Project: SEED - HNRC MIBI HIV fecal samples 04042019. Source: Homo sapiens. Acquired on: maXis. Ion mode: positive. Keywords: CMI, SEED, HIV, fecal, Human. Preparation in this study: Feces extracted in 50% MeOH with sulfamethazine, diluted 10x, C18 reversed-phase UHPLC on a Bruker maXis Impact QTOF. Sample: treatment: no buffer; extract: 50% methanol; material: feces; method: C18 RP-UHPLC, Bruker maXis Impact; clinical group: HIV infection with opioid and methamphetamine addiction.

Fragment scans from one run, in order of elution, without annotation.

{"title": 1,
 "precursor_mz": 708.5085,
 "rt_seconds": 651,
 "MZ": [495.2644,496.2696,551.3242,552.3305,607.3842,608.3953,663.4509,664.4509,706.1454,706.2300,706.4803,706.8145],
 "h": [13,6,15,7,12,5,13,7,69,4,100,64]}

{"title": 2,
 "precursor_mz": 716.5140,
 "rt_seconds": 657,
 "MZ": [216.9235,226.9508,460.2792,461.2814,716.5165],
 "h": [6,3,24,11,100]}

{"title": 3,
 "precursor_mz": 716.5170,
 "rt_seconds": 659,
 "MZ": [216.9216,389.2490,460.2771,461.2847,716.5159],
 "h": [5,4,28,11,100]}

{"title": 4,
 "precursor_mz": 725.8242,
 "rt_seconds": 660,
 "MZ": [158.9640,216.9181,226.9544,685.4312,686.4315,687.4510,701.4677,710.9749,722.2216,722.4599,722.7271,725.8283],
 "h": [3,3,5,31,11,5,3,3,4,5,3,100]}

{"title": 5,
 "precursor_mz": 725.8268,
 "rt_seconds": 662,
 "MZ": [158.9638,216.9238,226.9490,685.4340,686.4315,687.4522,710.0652,722.2114,722.4806,722.7145,723.9916,724.2440,725.8278],
 "h": [1,5,5,21,5,2,2,2,4,2,2,2,100]}

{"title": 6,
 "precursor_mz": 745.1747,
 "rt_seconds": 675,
 "MZ": [216.9213,226.9495,731.7406,736.4866,742.5039,742.7492,743.0007,745.1736],
 "h": [4,4,2,2,2,8,4,100]}

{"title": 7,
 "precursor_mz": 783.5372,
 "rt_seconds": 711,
 "MZ": [187.0371,216.9250,226.9501,781.1888,783.5359],
 "h": [10,4,5,9,100]}

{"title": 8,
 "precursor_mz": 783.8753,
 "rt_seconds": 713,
 "MZ": [158.9637,216.9247,226.9504,766.0075,780.5222,781.1728,782.1782,783.8705],
 "h": [3,3,4,2,2,4,3,100]}
